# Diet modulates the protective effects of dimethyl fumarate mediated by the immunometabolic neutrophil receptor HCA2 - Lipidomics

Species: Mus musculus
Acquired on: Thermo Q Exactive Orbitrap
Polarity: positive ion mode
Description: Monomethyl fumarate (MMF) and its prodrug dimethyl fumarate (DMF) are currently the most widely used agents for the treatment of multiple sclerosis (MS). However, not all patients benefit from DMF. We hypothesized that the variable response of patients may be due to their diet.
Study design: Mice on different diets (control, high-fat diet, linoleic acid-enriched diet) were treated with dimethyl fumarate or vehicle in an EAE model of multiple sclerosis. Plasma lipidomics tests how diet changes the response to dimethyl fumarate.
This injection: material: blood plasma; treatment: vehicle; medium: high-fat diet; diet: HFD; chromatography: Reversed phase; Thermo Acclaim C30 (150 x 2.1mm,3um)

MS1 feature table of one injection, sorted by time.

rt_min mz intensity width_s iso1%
8.42 1600.1153 3.1e6 18 -
8.42 1459.1198 2.7e6 14 -
8.42 1975.4076 2.5e6 15 -
8.42 2020.3954 1.9e6 21 -
8.42 1975.9087 1.8e6 12 -
8.42 1652.0877 1.2e6 27 -
8.42 818.0568 1.2e6 18 -
8.42 594.4851 8.0e5 14 -
8.42 865.6205 7.3e5 20 -
8.49 806.5069 1.0e7 18 -
8.49 1428.1203 8.0e6 15 95
8.49 1986.8964 6.1e6 12 -
8.49 1180.3350 5.8e6 18 85
8.49 776.5772 5.5e6 18 54
8.49 685.5619 4.6e6 15 56
8.49 716.5551 4.6e6 15 35
8.49 1623.6177 3.3e6 15 77
8.49 844.5191 2.9e6 27 44
8.49 1999.9000 2.0e6 15 -
8.49 1595.6185 1.7e6 15 140
8.49 666.4820 1.5e6 18 -
8.49 1547.1055 1.3e6 27 -
8.49 1669.1040 1.1e6 27 -
8.49 1219.8252 1.1e6 30 151
8.49 1622.1055 9.4e5 18 -
8.49 1598.6204 9.0e5 24 -
8.55 1660.1241 1.2e7 17 100
8.55 1557.1305 5.6e6 17 106
8.55 1513.0973 4.0e6 27 -
8.55 1648.1220 1.9e6 15 -
8.55 1648.6261 1.8e6 18 -
8.55 1703.1003 1.6e6 20 -
8.55 1630.1082 1.5e6 21 -
8.55 1605.1078 9.0e5 15 -
8.61 1664.1597 7.1e6 14 89
8.61 728.5183 3.3e6 14 -
8.61 1686.1440 2.8e6 14 -
8.61 922.5506 2.8e6 21 -
8.61 802.5928 2.8e6 14 65
8.66 737.6403 1.3e7 13 -
8.66 1400.8250 2.5e6 13 -
8.71 796.5821 6.1e6 13 -
8.71 625.5178 5.6e6 17 -
8.71 872.5366 3.8e6 21 -
8.71 841.5675 2.7e6 10 -
8.71 742.5709 2.0e6 25 -
8.77 1195.8308 7.5e6 17 -
8.77 1587.6155 7.2e6 15 -
8.77 1521.2104 6.0e6 11 42
8.77 1574.1464 3.8e6 14 -
8.77 1486.1343 2.6e6 14 -
8.77 1606.1039 2.5e6 36 -
8.77 1657.1131 1.5e6 11 -
8.84 2346.1869 1.2e7 11 331
8.84 1546.0841 1.1e7 11 -
8.84 1968.4106 1.0e7 14 121
8.84 1954.9046 1.0e7 11 -
8.84 2359.6971 9.3e6 14 -
8.84 2348.1956 8.7e6 11 -
8.84 764.5226 8.4e6 11 -
8.84 2359.1898 8.3e6 14 -
8.84 1196.3359 5.2e6 15 -
8.84 1549.1003 2.3e6 18 -
8.89 1577.6278 3.3e6 14 -
8.89 575.5016 2.8e6 18 -
8.89 2307.6781 2.7e6 19 -
8.89 2350.6921 2.1e6 14 -
8.96 820.5782 9.1e6 17 67
8.96 1563.1114 4.2e6 37 -
8.96 1573.0973 3.1e6 24 -
8.96 790.5371 2.2e6 21 -
9.01 2325.7125 8.8e6 37 -
9.01 1501.1171 6.0e6 12 -
9.01 2320.6693 3.8e6 30 -
9.01 884.6120 3.7e6 23 -
9.01 2321.1761 3.3e6 22 -
9.06 2285.6842 1.3e7 9 -
9.06 2287.6971 1.2e7 9 -
9.06 1907.9094 1.1e7 9 60
9.06 705.5873 8.1e6 19 32
9.06 1906.3994 7.7e6 12 182
9.06 760.6456 6.9e6 16 -
9.11 2296.1667 1.1e7 12 282
9.11 1516.3325 1.1e7 12 111
9.11 1517.2947 9.9e6 12 -
9.11 1516.9700 9.5e6 12 -
9.11 1545.5958 9.3e6 9 -
9.11 1527.1132 7.1e6 23 132
9.11 379.0266 6.6e6 12 40
9.11 1916.8965 5.7e6 12 253
9.11 379.2774 5.6e6 12 -
9.11 1568.5936 4.6e6 13 -
9.11 1148.3350 3.2e6 16 181
9.11 759.1224 3.1e6 16 -
9.11 260.2990 2.7e6 12 -
9.11 260.2278 2.7e6 12 -
9.16 2295.6705 1.1e7 16 -
9.16 1538.6072 8.0e6 13 105
9.16 2308.6843 5.8e6 19 241
9.16 1549.1332 5.0e6 19 -
9.16 2677.4713 4.8e6 12 -
9.16 1159.3311 4.4e6 13 174
9.16 758.7206 4.3e6 12 -
9.16 1909.4268 4.0e6 12 -
9.16 796.5205 3.2e6 17 -
9.16 2334.1808 2.9e6 19 230
9.21 2321.6885 1.3e7 17 -
9.21 1557.6020 1.2e7 13 -
9.21 1556.0940 1.0e7 23 123
9.21 1569.6048 9.5e6 13 112
9.21 1929.8943 9.4e6 16 175
9.21 1558.0971 8.5e6 13 -
9.21 2301.7014 6.6e6 19 45
9.21 2333.6827 4.1e6 30 163
9.21 1922.4203 3.1e6 19 -
9.21 1942.3952 2.9e6 30 258
9.21 1965.4000 1.5e6 23 -
9.28 2348.2007 1.2e7 11 76
9.28 1566.6413 9.9e6 11 -
9.28 1498.0823 9.6e6 14 96
9.28 1173.3442 7.6e6 18 -
9.28 1968.9160 6.5e6 14 147
9.28 2326.7081 6.4e6 30 -
9.28 1582.1053 6.1e6 23 -
9.28 1981.9268 5.6e6 14 -
9.28 1172.3378 5.5e6 18 -
9.28 2360.7076 5.2e6 11 -
9.28 2361.2074 5.0e6 11 109
9.28 1933.9185 4.0e6 19 164
9.28 2340.6838 3.1e6 11 -
9.28 1161.3502 2.0e6 14 174
9.28 1936.3966 1.9e6 17 -
9.28 2359.6957 1.7e6 14 -
9.28 858.5933 1.5e6 14 -
9.34 1577.1339 8.8e6 14 152
9.34 1185.3435 7.2e6 14 151
9.34 1590.6447 5.9e6 14 56
9.34 816.5910 4.3e6 11 -
9.34 1960.4263 2.9e6 14 -
9.34 2372.7052 2.7e6 14 188
9.34 2375.2124 2.3e6 14 -
9.34 2338.6873 2.2e6 14 -
9.34 651.5315 2.0e6 18 -
9.34 1980.9273 1.6e6 13 -
9.39 860.6158 1.1e7 13 49
9.39 1550.1140 1.1e7 14 122
9.39 717.5906 1.1e7 17 47
9.39 1588.1270 4.2e6 21 111
9.39 1632.1128 1.9e6 21 126
9.45 842.6255 6.6e6 14 55
9.45 1614.1423 4.2e6 17 119
9.45 1576.1349 2.6e6 17 -
9.50 1549.1943 5.9e6 26 -
9.50 1638.1440 5.8e6 18 107
9.50 1586.1886 4.5e6 11 -
9.56 716.5219 1.1e7 14 49
9.56 1505.2122 8.6e6 14 -
9.56 1536.1803 7.5e6 18 -
9.56 575.5024 6.6e6 14 47
9.56 1646.1187 6.0e6 28 47
9.56 751.6010 3.9e6 18 -
9.56 1546.1979 2.6e6 11 -
9.56 1663.1529 2.5e6 18 -
9.63 1796.0961 4.6e6 14 114
9.63 1555.1506 4.4e6 41 73
9.63 1717.1194 4.3e6 18 113
9.63 341.3041 2.9e6 11 -
9.63 2630.6920 1.4e6 17 -
9.63 1656.1337 9.0e5 31 -
9.69 1551.1535 1.1e7 13 -
9.69 1519.1788 1.0e7 14 106
9.69 601.5185 7.6e6 17 42
9.69 1721.1542 7.5e6 17 123
9.69 1626.1791 3.1e6 17 -
9.69 1530.1431 2.2e6 17 86
9.69 1693.1152 2.0e6 20 84
9.75 1600.1666 9.8e6 20 113
9.75 1668.1946 8.1e6 13 -
9.75 692.5585 5.3e6 19 52
9.75 1532.1432 3.3e6 13 -
9.75 1664.1566 2.7e6 23 -
9.75 931.5257 1.8e6 20 50
9.75 1679.1436 9.2e5 17 -
9.80 788.5571 8.7e6 20 56
9.80 1580.1618 8.3e6 16 100
9.80 1604.1614 7.4e6 30 89
9.80 1630.1827 5.8e6 19 -
9.80 774.5436 3.3e6 16 55
9.80 1743.1422 1.9e6 16 103
9.80 1666.1707 1.8e6 12 -
9.80 1767.1437 1.5e6 12 -
9.80 743.6076 1.2e6 12 -
9.80 1210.8595 6.0e5 19 -
9.84 1659.1412 3.3e6 16 88
9.84 1648.1404 2.4e6 23 -
9.84 1628.1722 2.1e6 23 -
9.84 716.5580 1.6e6 27 53
9.84 1728.1237 1.4e6 16 -
9.84 1681.1228 1.4e6 16 114
9.89 863.5635 9.3e6 16 52
9.89 885.5456 8.6e6 13 68
9.89 824.6062 3.7e6 16 21
9.89 812.5459 3.1e6 16 -
9.89 907.5283 2.9e6 13 49
9.89 833.6504 1.7e6 13 -
9.89 814.5710 1.6e6 19 -
9.89 1726.1174 1.6e6 16 -
9.89 843.5820 7.7e5 16 -
9.89 637.4808 7.4e5 24 -
9.89 1229.8693 5.9e5 24 -
9.95 780.5519 1.0e7 26 47
9.95 570.5472 8.2e6 14 37
9.95 726.4622 4.1e6 14 -
9.95 844.6210 2.5e6 17 43
9.95 1448.0339 2.4e6 10 39
9.95 1473.0418 2.1e6 14 62
10.01 723.5102 1.2e7 14 -
10.01 708.5112 8.0e6 14 48
10.01 625.5189 5.9e6 14 -
10.01 722.5030 5.4e6 14 -
10.01 701.4091 4.4e6 14 -
10.01 609.5237 2.4e6 14 -
10.01 1495.0240 2.3e6 14 92
10.01 848.5362 9.3e5 13 -
10.06 764.5577 1.0e7 17 36
10.06 886.6314 6.1e6 14 61
10.06 1457.0102 4.3e6 10 106
10.06 858.5591 2.6e6 14 -
10.06 651.5356 1.6e6 17 56
10.06 682.5389 1.2e6 14 -
10.13 1540.1734 8.5e6 14 101
10.13 792.5537 5.1e6 14 45
10.13 1536.1761 4.9e6 14 86
10.13 862.5552 4.0e6 17 -
10.13 1558.1695 3.7e6 14 -
10.13 1601.1698 3.2e6 27 -
10.13 1574.1539 2.5e6 14 -
10.13 1572.1601 1.1e6 27 -
10.13 776.5585 1.0e6 14 -
10.13 875.5593 8.6e5 24 -
10.13 1548.1194 7.7e5 17 -
10.19 1582.1819 1.2e7 14 83
10.19 718.5750 1.1e7 36 45
10.19 1578.1850 1.1e7 24 87
10.19 1566.1880 9.5e6 14 105
10.19 1604.1984 9.0e6 20 93
10.19 1552.1686 4.3e6 17 112
10.19 1534.1213 3.8e6 14 92
10.19 1556.1720 3.3e6 17 -
10.19 772.5129 2.5e6 14 58
10.19 772.6597 1.9e6 17 -
10.19 768.4958 1.6e6 14 -
10.19 1520.1393 1.6e6 23 -
10.19 1508.1015 1.4e6 14 -
10.19 1197.8723 1.2e6 17 72
10.19 1596.6651 1.2e6 31 -
10.19 1209.3777 1.2e6 14 85
10.19 1523.1224 8.9e5 14 -
10.19 1516.1704 8.7e5 14 -
10.19 1613.1733 8.6e5 14 -
10.24 1620.1904 4.6e6 20 103
10.24 900.5695 3.4e6 17 50
10.24 810.5213 2.3e6 17 -
10.24 884.5745 1.7e6 14 67
10.24 740.5575 1.1e6 24 51
10.24 1216.3672 9.5e5 36 -
10.29 750.5434 9.0e6 16 53
10.29 1560.1239 2.3e6 24 -
10.29 1229.3796 1.2e6 16 -
10.29 1621.6624 8.7e5 16 -
10.29 1598.1528 7.9e5 20 -
10.35 1644.1940 1.1e7 13 100
10.35 862.6295 1.1e7 24 50
10.35 834.5184 9.3e6 17 53
10.35 1628.1967 8.2e6 13 104
10.35 924.5697 7.8e6 13 -
10.35 1602.1792 5.1e6 24 95
10.35 872.5550 3.8e6 13 50
10.35 1666.1758 3.7e6 13 112
10.35 835.6862 3.6e6 14 -
10.35 1640.1631 3.1e6 13 136
10.35 1643.1821 2.5e6 20 -
10.35 1650.1793 2.4e6 13 -
10.35 1624.1572 1.7e6 13 124
10.35 780.5897 1.6e6 13 -
10.35 926.5785 1.5e6 13 -
10.35 1608.6603 1.2e6 20 -
10.35 1630.6656 1.0e6 16 -
10.35 1211.8668 8.9e5 20 -
10.39 753.5870 9.0e6 14 -
10.39 833.6532 8.6e6 14 -
10.39 629.5497 4.9e6 18 58
10.39 1565.2036 4.2e6 10 -
10.39 1223.8650 4.2e6 10 56
10.39 1641.6698 2.2e6 10 156
10.39 1659.1358 2.0e6 13 -
10.39 1212.8720 1.5e6 13 -
10.39 1603.6617 1.4e6 16 -
10.39 2007.9522 1.2e6 16 77
10.39 1628.6669 1.1e6 13 -
10.46 1616.1594 8.4e6 18 106
10.46 1526.1480 2.7e6 21 75
10.46 1454.8728 2.5e6 14 -
10.46 1561.1349 2.2e6 35 -
10.46 1661.1496 2.0e6 21 -
10.46 1540.1293 1.8e6 18 -
10.52 627.5347 1.3e7 18 48
10.52 1504.1670 7.2e6 15 78
10.52 700.5261 6.1e6 14 45
10.52 843.5824 6.0e6 15 65
10.52 1586.1329 5.9e6 18 76
10.52 1554.1773 4.4e6 18 81
10.52 1567.1420 3.4e6 18 -
10.52 1528.1667 3.2e6 24 107
10.52 1579.6509 3.0e6 15 -
10.52 1946.9343 2.9e6 14 -
10.52 1150.3509 2.2e6 14 -
10.52 1953.9382 1.7e6 14 78
10.52 1564.1323 1.7e6 14 -
10.58 658.5401 1.2e7 14 -
10.58 1532.1583 1.1e7 14 36
10.58 1583.1849 4.9e6 14 -
10.58 641.5141 4.3e6 14 -
10.58 798.5434 3.6e6 14 -
10.58 1610.1289 3.1e6 14 101
10.58 1460.1027 3.1e6 14 -
10.65 1162.3561 9.5e6 14 146
10.65 760.4930 7.5e6 18 -
10.65 1957.4336 4.6e6 18 32
10.65 1957.9304 2.8e6 14 72
10.65 1610.6454 1.1e6 34 296
10.69 1593.1607 1.2e7 14 -
10.69 1567.6533 3.9e6 18 -
10.76 783.6375 1.2e7 13 50
10.76 686.2003 9.1e6 13 -
10.76 1480.8857 5.1e6 13 81
10.76 2402.7590 4.4e6 11 147
10.76 1623.6510 1.7e6 23 -
10.81 2024.9845 1.1e7 17 206
10.81 2440.7696 9.3e6 13 154
10.81 2418.7873 7.0e6 17 71
10.81 603.5348 6.3e6 17 -
10.81 2835.0787 5.9e6 13 84
10.81 757.6252 5.4e6 13 69
10.81 2419.2794 4.8e6 10 -
10.81 1612.1485 4.3e6 17 97
10.81 2014.9884 3.9e6 10 -
10.81 792.5591 3.5e6 10 -
10.81 1603.1507 3.2e6 14 -
10.81 405.2931 2.8e6 13 -
10.81 2439.2753 2.0e6 13 -
10.81 2422.7631 1.9e6 13 -
10.87 1227.3925 7.4e6 13 -
10.87 2835.5884 7.2e6 13 -
10.87 2433.7937 5.2e6 13 51
10.87 2859.0730 4.2e6 13 -
10.87 811.2131 3.0e6 13 -
10.87 2466.2747 2.8e6 13 -
10.87 405.0424 2.8e6 13 -
10.87 2045.4659 2.5e6 13 -
10.87 2446.2689 9.6e5 17 -
10.93 2451.7657 1.2e7 13 162
10.93 1226.8869 1.1e7 17 -
10.93 2049.4765 1.0e7 13 -
10.93 1631.1876 9.5e6 17 184
10.93 1647.6562 7.9e6 13 107
10.93 2046.9730 6.8e6 17 -
10.93 2858.5748 5.0e6 13 70
10.93 1630.2125 4.5e6 13 -
10.93 1633.6870 3.9e6 13 -
10.93 2857.0682 2.6e6 13 -
10.93 2846.0755 2.4e6 13 206
10.93 2449.7667 2.4e6 13 150
10.93 2449.2619 2.1e6 13 170
10.93 2456.7844 2.0e6 17 -
10.93 272.5269 1.5e6 13 -
10.93 2458.7732 1.3e6 13 -
10.97 750.5413 8.4e6 13 -
10.97 2035.4683 3.5e6 17 -
10.97 1562.1429 3.0e6 27 -
11.03 1607.6798 1.0e7 17 -
11.03 1999.4712 7.7e6 27 166
11.03 2392.2730 7.6e6 33 206
11.03 1581.1985 2.0e6 50 -
11.08 1546.1775 1.3e7 18 94
11.08 634.5400 1.0e7 13 49
11.08 2774.5717 7.1e6 17 -
11.08 2384.7887 6.1e6 11 55
11.08 815.6313 5.5e6 14 -
11.08 599.5033 5.5e6 13 -
11.08 617.5141 3.5e6 13 -
11.15 1190.8916 9.1e6 23 77
11.15 787.5059 8.9e6 19 -
11.15 1571.9802 8.1e6 17 86
11.15 1572.4081 7.5e6 14 102
11.15 2775.0666 6.8e6 17 -
11.15 2751.0863 6.6e6 8 198
11.15 1975.9779 6.5e6 19 235
11.15 393.0425 3.7e6 17 48
11.15 393.2934 3.5e6 17 -
